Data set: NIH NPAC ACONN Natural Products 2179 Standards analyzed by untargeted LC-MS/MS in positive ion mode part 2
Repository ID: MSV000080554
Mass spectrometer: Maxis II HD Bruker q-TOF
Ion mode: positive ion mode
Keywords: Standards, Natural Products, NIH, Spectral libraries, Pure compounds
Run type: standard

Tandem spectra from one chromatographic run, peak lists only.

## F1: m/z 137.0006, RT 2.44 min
77.9888 18
78.9904 7
82.0638 5
86.0026 30
86.8982 5
86.9927 59
87.9971 13
90.8993 5
95.0092 100
95.9979 58
97.0036 4
104.0134 40
105.0097 4
107.9897 8
116.0062 17

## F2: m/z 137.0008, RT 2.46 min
76.9991 7
77.9860 10
86.0019 22
86.9921 60
87.9981 5
94.9824 5
95.0083 100
95.9985 63
97.0034 12
99.0047 7
104.0135 35
116.0047 17
120.9628 5

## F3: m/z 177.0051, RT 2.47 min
76.9974 8
86.0038 31
86.9938 15
87.9980 9
95.0079 100
96.0063 30
97.0049 9
104.0137 41
105.0107 11
108.9938 6
116.0056 22
117.0025 13
118.0019 14
118.9946 5
125.0102 13
126.0067 7
127.0052 5
147.0070 4

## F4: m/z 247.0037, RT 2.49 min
87.9035 5
90.9033 30
97.0083 8
108.9138 10
124.9990 12
126.9245 9
140.9957 21
143.0127 54
143.9825 37
153.8931 52
159.0059 100
166.0649 7
167.0002 4
168.9167 46
168.9893 32
171.9046 83
177.0146 4
184.9297 5
186.9264 81
187.0017 60
189.9120 14

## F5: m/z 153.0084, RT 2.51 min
74.9351 18
78.9951 47
79.0206 24
90.9477 9
90.9812 9
92.0074 19
97.0068 100
100.9981 12
101.0134 20
104.9583 27
104.9952 60
106.9894 8
108.9875 18
109.0092 34
110.0192 43
115.0174 22
118.0146 28
122.9684 51
123.0081 57
123.9249 11
125.9583 9
126.9990 9
132.0128 22
137.9280 10
138.9980 15
140.9805 62
141.0135 62
148.9835 15

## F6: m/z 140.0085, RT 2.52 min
74.0126 11
78.9962 28
79.0206 15
80.0244 15
81.0162 15
88.9643 9
88.9950 28
90.9884 7
97.0072 100
99.0016 87
104.0150 13
104.9660 11
106.9724 5
109.9788 6
110.0103 28
117.0128 8
118.9902 5
120.0168 6
123.9761 6
124.9645 20
124.9845 8
125.9643 9
127.9747 9
127.9896 12
128.9808 8
134.9603 5

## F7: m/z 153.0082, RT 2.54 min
74.9805 7
78.9953 62
79.0188 30
97.0070 100
99.0437 6
101.0132 19
104.9576 12
104.9943 20
106.9716 18
108.9915 8
110.0179 16
118.0174 14
119.0198 9
119.9743 4
122.9669 18
123.0079 14
123.9760 5
124.9900 16
126.9989 9
132.0109 12
133.0122 5
138.9982 10
140.9790 27
141.0153 46
141.9871 28
143.9612 10
144.9146 5
150.9643 4

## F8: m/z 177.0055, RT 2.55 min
86.0019 20
86.9946 12
87.9987 5
95.0087 100
96.0048 22
97.0027 11
104.0138 53
105.0127 13
108.9932 8
109.9920 4
116.0057 18
117.0015 18
117.9965 5
125.0104 14
126.0082 10
146.0082 4
147.0053 6

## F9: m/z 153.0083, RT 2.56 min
78.9957 51
88.9890 6
90.9475 8
92.0078 7
97.0067 100
101.0123 41
104.9587 7
104.9915 23
106.9598 5
106.9733 5
108.9894 11
109.0086 18
110.0228 18
118.0178 6
120.0242 11
120.9587 5
122.9685 11
123.0072 33
124.9794 7
125.0033 6
125.9924 5
127.0018 5
135.0078 8
140.9789 29
141.0169 16
141.9665 5

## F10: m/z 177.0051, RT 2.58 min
76.9974 7
86.0026 28
86.9961 15
87.9933 8
91.0536 6
95.0088 100
96.0069 33
97.0044 14
104.0133 43
105.0127 12
107.0026 4
108.9936 8
116.0043 18
117.0030 10
117.9994 14
125.0104 7
126.0082 6
146.0067 8
147.0037 8

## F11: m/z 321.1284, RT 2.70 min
79.0529 2
81.0692 9
95.0855 10
96.0950 3
109.0322 2
118.0647 3
120.0852 4
123.0806 10
141.0899 8
144.8882 2
153.0529 52
154.0542 5
171.0639 4
182.9787 2
191.0688 4
219.0965 2
321.1320 100

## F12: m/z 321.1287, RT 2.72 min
81.0685 15
84.9588 20
95.0782 24
103.0510 17
105.0393 23
109.0788 10
138.0360 11
148.9578 11
153.0514 100
158.0599 21
162.9814 14
164.9659 16
167.0727 20
172.0354 12
180.9856 15
185.0444 16
188.0728 82
189.0899 17
191.0679 13
192.1746 14
196.0439 10
198.1844 16
221.0825 12
228.9821 16
237.0305 12
288.9727 11
295.1039 10
311.0573 12
